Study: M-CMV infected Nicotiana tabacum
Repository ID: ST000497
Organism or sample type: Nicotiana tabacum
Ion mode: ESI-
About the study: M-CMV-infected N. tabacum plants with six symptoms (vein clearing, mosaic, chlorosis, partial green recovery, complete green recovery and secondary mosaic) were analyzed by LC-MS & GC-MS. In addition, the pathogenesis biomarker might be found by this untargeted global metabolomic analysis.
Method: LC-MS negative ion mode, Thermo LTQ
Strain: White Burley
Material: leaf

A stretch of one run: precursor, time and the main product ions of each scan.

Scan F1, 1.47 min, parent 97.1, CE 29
> 96.7: 100
> 78.9: 1
> 52.7: 2

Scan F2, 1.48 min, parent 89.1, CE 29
> 88.9: 100
> 74.9: 2

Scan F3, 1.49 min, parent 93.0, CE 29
> 92.7: 100
> 91.8: 8

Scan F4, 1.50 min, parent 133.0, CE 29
> 132.9: 100

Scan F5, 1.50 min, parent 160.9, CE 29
> 160.9: 6
> 143.0: 3
> 132.8: 7
> 130.8: 11
> 116.8: 100
> 112.8: 3
> 100.8: 9
> 97.0: 2
> 88.8: 3
> 72.8: 3

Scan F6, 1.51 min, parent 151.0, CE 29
> 150.8: 100
> 135.9: 9
> 134.1: 3
> 132.9: 23
> 131.8: 7
> 130.9: 10
> 124.1: 4
> 122.8: 3
> 121.8: 6
> 120.6: 2
> 118.9: 9
> 106.9: 7
> 100.8: 4
> 99.9: 15
> 98.8: 11
> 88.8: 5
> 70.7: 1
> 58.6: 3

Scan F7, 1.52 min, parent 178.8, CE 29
> 179.1: 4
> 160.7: 67
> 156.9: 3
> 149.9: 4
> 148.8: 7
> 142.8: 37
> 134.6: 100
> 133.1: 20
> 130.9: 12
> 124.9: 3
> 118.9: 22
> 116.8: 4
> 112.7: 5
> 106.3: 4
> 100.8: 4
> 88.7: 26
> 86.8: 3
> 70.9: 3

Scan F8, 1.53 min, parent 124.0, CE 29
> 123.8: 17
> 104.8: 6
> 104.0: 5
> 79.6: 74
> 61.7: 100

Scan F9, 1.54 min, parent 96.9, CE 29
> 96.7: 100
> 52.8: 3

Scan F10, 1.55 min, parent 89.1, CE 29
> 88.7: 100
> 87.8: 10

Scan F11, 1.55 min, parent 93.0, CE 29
> 92.9: 100
> 91.9: 14

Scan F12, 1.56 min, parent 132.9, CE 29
> 132.9: 100
> 114.9: 1

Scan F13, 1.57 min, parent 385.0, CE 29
> 223.0: 100

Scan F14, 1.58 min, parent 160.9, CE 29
> 160.9: 5
> 142.8: 4
> 132.9: 6
> 131.0: 8
> 116.8: 100
> 112.8: 3
> 100.7: 7
> 96.8: 3
> 88.8: 3
> 72.8: 2

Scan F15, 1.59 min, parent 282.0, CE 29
> 150.9: 5
> 149.8: 100
> 132.9: 3

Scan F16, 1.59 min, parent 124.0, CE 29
> 123.9: 24
> 105.8: 2
> 104.8: 7
> 104.1: 4
> 92.8: 3
> 91.9: 2
> 79.6: 60
> 78.9: 7
> 61.7: 100

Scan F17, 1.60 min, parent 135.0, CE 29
> 134.9: 6
> 133.9: 100

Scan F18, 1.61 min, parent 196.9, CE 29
> 181.1: 5
> 153.0: 4
> 150.9: 2
> 61.8: 100

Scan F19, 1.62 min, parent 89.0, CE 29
> 88.7: 100
> 74.9: 1

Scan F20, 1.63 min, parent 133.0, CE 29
> 133.0: 100
> 114.9: 1

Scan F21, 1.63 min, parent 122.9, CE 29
> 122.8: 100
> 105.0: 13
> 104.0: 6
> 101.9: 1
> 93.8: 5
> 80.1: 3
> 78.9: 4
> 77.8: 17
> 59.9: 6

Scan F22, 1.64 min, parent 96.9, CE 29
> 96.7: 100
> 52.7: 3

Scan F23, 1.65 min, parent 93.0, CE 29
> 92.7: 100
> 91.8: 13

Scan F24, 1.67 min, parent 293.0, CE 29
> 249.1: 3
> 178.9: 2
> 173.0: 10
> 143.0: 2
> 131.9: 5
> 130.8: 100
> 118.9: 6
> 112.9: 7
> 101.0: 4
> 88.8: 3

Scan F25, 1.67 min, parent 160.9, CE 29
> 160.9: 7
> 142.8: 4
> 132.9: 5
> 130.9: 9
> 116.7: 100
> 112.9: 3
> 100.9: 7
> 88.7: 3
> 72.8: 4

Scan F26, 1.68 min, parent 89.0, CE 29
> 88.8: 100
> 87.9: 14

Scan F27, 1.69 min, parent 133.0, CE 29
> 133.0: 100
> 114.9: 1

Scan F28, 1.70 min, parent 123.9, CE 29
> 123.9: 17
> 104.8: 10
> 103.9: 3
> 92.9: 2
> 79.5: 79
> 61.6: 100

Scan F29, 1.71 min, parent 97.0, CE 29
> 96.7: 100
> 52.8: 2

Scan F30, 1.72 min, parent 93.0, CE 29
> 92.7: 100
> 90.0: 1
